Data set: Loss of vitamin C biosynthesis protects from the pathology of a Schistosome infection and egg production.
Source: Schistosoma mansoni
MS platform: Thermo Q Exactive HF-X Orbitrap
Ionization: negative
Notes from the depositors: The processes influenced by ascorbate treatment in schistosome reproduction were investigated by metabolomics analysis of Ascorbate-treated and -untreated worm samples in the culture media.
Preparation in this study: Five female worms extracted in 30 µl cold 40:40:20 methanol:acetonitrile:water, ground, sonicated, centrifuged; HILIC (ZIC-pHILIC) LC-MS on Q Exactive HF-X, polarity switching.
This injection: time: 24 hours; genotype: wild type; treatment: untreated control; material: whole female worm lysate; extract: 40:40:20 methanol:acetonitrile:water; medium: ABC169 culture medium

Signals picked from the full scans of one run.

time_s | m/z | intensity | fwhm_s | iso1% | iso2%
79 | 391.285 | 2.5e6 | 3 | - | -
79 | 231.135 | 2.4e6 | 3 | - | -
79 | 435.252 | 2.3e6 | 5 | - | -
79 | 227.140 | 2.2e6 | 3 | - | -
79 | 187.109 | 1.8e6 | 9 | - | -
79 | 87.009 | 1.8e6 | 12 | - | -
79 | 107.050 | 1.7e6 | 10 | - | -
79 | 153.092 | 1.7e6 | 7 | - | -
79 | 283.119 | 1.7e6 | 7 | - | -
79 | 437.268 | 1.5e6 | 5 | - | -
79 | 217.119 | 1.5e6 | 8 | - | -
79 | 508.304 | 1.5e6 | 5 | - | -
79 | 409.236 | 1.4e6 | 5 | - | -
79 | 175.098 | 1.4e6 | 3 | - | -
79 | 306.077 | 1.3e6 | 5 | - | -
79 | 141.056 | 1.2e6 | 6 | - | -
79 | 259.109 | 1.2e6 | 11 | - | -
79 | 129.119 | 1.1e6 | 5 | - | -
79 | 258.145 | 1.1e6 | 6 | - | -
79 | 478.293 | 9.8e5 | 5 | - | -
79 | 578.346 | 9.1e5 | 5 | - | -
79 | 695.313 | 8.9e5 | 5 | - | -
79 | 479.197 | 8.6e5 | 6 | - | -
80 | 556.326 | 7.1e5 | 5 | - | -
80 | 584.357 | 6.0e5 | 6 | - | -
81 | 143.035 | 8.9e5 | 14 | - | -
83 | 169.098 | 9.5e5 | 14 | - | -
83 | 113.024 | 9.4e5 | 8 | - | -
83 | 250.145 | 7.3e5 | 15 | - | -
83 | 74.025 | 5.0e5 | 11 | - | -
83 | 868.607 | 4.6e5 | 10 | - | -
83 | 864.576 | 3.1e5 | 10 | 59 | -
83 | 123.009 | 2.5e5 | 11 | - | -
83 | 417.322 | 2.1e5 | 22 | - | -
84 | 124.040 | 1.4e6 | 16 | - | -
84 | 239.033 | 1.2e6 | 47 | - | -
84 | 370.162 | 4.6e5 | 8 | - | -
84 | 244.130 | 4.0e5 | 14 | - | -
84 | 99.010 | 2.9e5 | 14 | - | -
84 | 270.216 | 2.7e5 | 15 | - | -
84 | 696.315 | 2.3e5 | 16 | - | -
84 | 165.067 | 2.0e5 | 8 | - | -
84 | 79.957 | 2.0e5 | 30 | - | -
84 | 159.030 | 1.9e5 | 24 | - | -
84 | 156.067 | 1.7e5 | 24 | - | -
84 | 136.019 | 1.7e5 | 8 | - | -
86 | 191.056 | 3.4e5 | 12 | - | -
86 | 94.030 | 2.6e5 | 12 | - | -
86 | 169.051 | 2.5e5 | 9 | - | -
86 | 151.051 | 2.0e5 | 9 | - | -
86 | 239.121 | 1.8e5 | 9 | - | -
87 | 146.025 | 2.0e6 | 30 | - | -
87 | 106.041 | 3.6e5 | 8 | - | -
87 | 83.025 | 2.2e5 | 8 | - | -
87 | 255.207 | 1.9e5 | 6 | - | -
88 | 113.024 | 9.2e5 | 7 | - | -
88 | 217.119 | 7.8e5 | 11 | - | -
88 | 283.178 | 4.6e5 | 9 | - | -
88 | 127.051 | 1.4e5 | 20 | - | -
89 | 102.020 | 2.9e5 | 50 | - | -
89 | 298.156 | 1.7e5 | 14 | - | -
89 | 89.026 | 1.6e5 | 20 | - | -
89 | 138.056 | 1.5e5 | 18 | - | -
89 | 376.118 | 1.5e5 | 8 | - | -
90 | 135.048 | 8.2e5 | 6 | - | -
90 | 255.242 | 8.1e5 | 19 | - | -
90 | 229.135 | 5.2e5 | 19 | - | -
90 | 88.040 | 4.4e5 | 25 | - | -
90 | 133.006 | 4.2e5 | 14 | - | -
90 | 283.274 | 4.1e5 | 9 | - | -
91 | 135.017 | 1.1e6 | 10 | - | -
91 | 119.037 | 3.3e5 | 33 | - | -
91 | 173.045 | 2.0e5 | 13 | - | -
91 | 147.029 | 1.7e5 | 20 | - | -
91 | 374.245 | 1.5e5 | 10 | - | -
92 | 307.112 | 1.7e6 | 24 | 25 | -
92 | 255.159 | 9.6e5 | 12 | - | -
92 | 254.080 | 2.3e5 | 10 | - | -
92 | 315.120 | 1.9e5 | 19 | - | -
92 | 281.099 | 1.8e5 | 9 | - | -
92 | 72.009 | 1.2e5 | 6 | - | -
94 | 172.958 | 1.1e6 | 5 | - | -
94 | 86.025 | 2.4e5 | 20 | - | -
94 | 112.040 | 2.0e5 | 11 | - | -
94 | 126.020 | 1.4e5 | 9 | - | -
95 | 105.960 | 2.0e5 | 17 | - | -
95 | 210.088 | 1.7e5 | 14 | - | -
95 | 247.119 | 1.5e5 | 16 | - | -
95 | 196.073 | 1.4e5 | 11 | - | -
95 | 121.040 | 1.3e5 | 11 | - | -
96 | 120.038 | 3.6e5 | 37 | - | -
96 | 144.067 | 2.4e5 | 53 | - | -
96 | 283.228 | 1.2e5 | 9 | - | -
96 | 139.051 | 1.1e5 | 13 | - | -
97 | 96.009 | 2.5e5 | 47 | - | -
97 | 221.067 | 2.1e5 | 25 | - | -
97 | 109.029 | 1.9e5 | 15 | - | -
97 | 100.004 | 1.7e5 | 27 | - | -
98 | 283.256 | 6.3e5 | 17 | - | -
98 | 132.868 | 4.1e5 | 28 | - | -
98 | 144.045 | 2.7e5 | 32 | - | -
98 | 255.261 | 2.4e5 | 14 | - | -
98 | 255.206 | 1.9e5 | 9 | - | -
98 | 139.076 | 1.8e5 | 11 | - | -
98 | 221.093 | 1.6e5 | 14 | - | -
98 | 153.031 | 1.3e5 | 22 | - | -
98 | 245.140 | 1.2e5 | 11 | - | -
98 | 313.239 | 1.1e5 | 10 | - | -
98 | 207.103 | 1.0e5 | 11 | - | -
99 | 283.257 | 6.8e5 | 8 | - | -
99 | 138.020 | 4.4e5 | 14 | - | -
99 | 255.265 | 1.7e5 | 10 | - | -
99 | 446.190 | 1.6e5 | 13 | - | -
99 | 181.077 | 1.5e5 | 19 | - | -
99 | 816.576 | 1.4e5 | 14 | - | -
99 | 260.967 | 1.3e5 | 14 | - | -
99 | 220.147 | 1.3e5 | 19 | - | -
99 | 151.051 | 1.2e5 | 13 | - | -
99 | 294.179 | 1.2e5 | 6 | - | -
99 | 118.992 | 1.1e5 | 19 | - | -
99 | 277.123 | 1.0e5 | 10 | - | -
100 | 187.007 | 2.5e6 | 11 | 8 | -
100 | 205.144 | 1.2e5 | 15 | - | -
102 | 183.066 | 1.7e5 | 6 | - | -
102 | 161.061 | 1.4e5 | 8 | - | -
102 | 87.030 | 1.1e5 | 14 | - | -
102 | 198.041 | 1.0e5 | 11 | - | -
103 | 170.833 | 2.9e5 | 14 | - | -
103 | 168.836 | 2.0e5 | 15 | - | -
103 | 97.029 | 1.4e5 | 18 | - | -
103 | 153.092 | 1.3e5 | 9 | - | -
104 | 98.025 | 6.0e5 | 41 | - | -
104 | 126.056 | 1.4e5 | 10 | - | -
104 | 171.077 | 1.4e5 | 23 | - | -
105 | 113.024 | 1.0e6 | 19 | - | -
105 | 212.075 | 3.4e5 | 62 | - | -
105 | 158.989 | 1.6e5 | 24 | - | -
105 | 196.062 | 1.1e5 | 8 | - | -
106 | 161.082 | 1.1e5 | 11 | - | -
107 | 134.895 | 1.0e5 | 5 | - | -
108 | 169.834 | 6.8e5 | 6 | - | -
109 | 167.837 | 1.1e6 | 6 | - | -
109 | 283.275 | 3.2e5 | 12 | - | -
109 | 105.019 | 1.9e5 | 13 | - | -
109 | 108.045 | 1.1e5 | 7 | - | -
111 | 147.030 | 2.1e5 | 28 | - | -
111 | 128.038 | 1.3e5 | 16 | - | -
112 | 112.052 | 3.2e5 | 26 | - | -
112 | 256.241 | 2.1e5 | 6 | - | -
112 | 98.967 | 1.5e5 | 10 | - | -
112 | 126.020 | 1.3e5 | 15 | - | -
112 | 137.996 | 1.2e5 | 9 | - | -
113 | 232.925 | 5.3e5 | 5 | - | -
113 | 232.979 | 2.9e5 | 15 | - | -
113 | 138.987 | 2.5e5 | 17 | - | -
113 | 248.057 | 1.9e5 | 11 | - | -
113 | 149.009 | 1.2e5 | 7 | - | -
113 | 242.985 | 1.1e5 | 14 | - | -
113 | 100.986 | 1.1e5 | 9 | - | -
114 | 172.958 | 3.0e6 | 16 | - | -
114 | 270.102 | 2.8e6 | 42 | 10 | -
114 | 154.947 | 1.0e6 | 12 | - | -
114 | 169.017 | 7.0e5 | 20 | - | -
114 | 116.072 | 6.9e5 | 15 | - | -
114 | 134.047 | 6.3e5 | 16 | - | -
114 | 160.061 | 6.2e5 | 24 | - | -
114 | 203.002 | 5.9e5 | 23 | - | -
114 | 176.984 | 5.5e5 | 17 | - | -
114 | 75.009 | 5.4e5 | 59 | - | -
114 | 178.072 | 4.9e5 | 17 | - | -
114 | 299.027 | 4.0e5 | 19 | - | -
114 | 196.065 | 3.9e5 | 33 | - | -
114 | 79.957 | 3.9e5 | 6 | - | -
114 | 355.045 | 3.8e5 | 34 | - | -
114 | 866.591 | 3.5e5 | 41 | - | -
114 | 173.957 | 2.8e5 | 15 | - | -
114 | 885.550 | 2.7e5 | 23 | 63 | -
114 | 329.176 | 2.5e5 | 28 | - | -
114 | 179.012 | 2.1e5 | 14 | - | -
114 | 391.005 | 1.6e5 | 11 | - | -
114 | 255.247 | 1.4e5 | 10 | - | -
114 | 131.037 | 1.4e5 | 8 | - | -
114 | 256.989 | 1.4e5 | 11 | - | -
114 | 227.093 | 1.4e5 | 11 | - | -
114 | 129.039 | 1.3e5 | 16 | - | -
114 | 194.940 | 1.1e5 | 10 | - | -
114 | 272.232 | 1.1e5 | 8 | - | -
115 | 76.970 | 2.6e6 | 27 | - | -
115 | 237.091 | 1.7e6 | 33 | - | -
115 | 149.001 | 1.4e6 | 17 | - | -
115 | 178.051 | 1.1e6 | 29 | 11 | -
115 | 240.970 | 5.5e5 | 58 | - | -
115 | 199.038 | 5.2e5 | 28 | - | -
115 | 186.974 | 4.7e5 | 14 | - | -
115 | 212.060 | 3.5e5 | 16 | - | -
115 | 203.104 | 3.2e5 | 14 | - | -
115 | 504.177 | 3.0e5 | 31 | - | -
115 | 163.062 | 2.8e5 | 15 | - | -
115 | 110.993 | 2.4e5 | 15 | - | -
115 | 214.988 | 2.1e5 | 26 | - | -
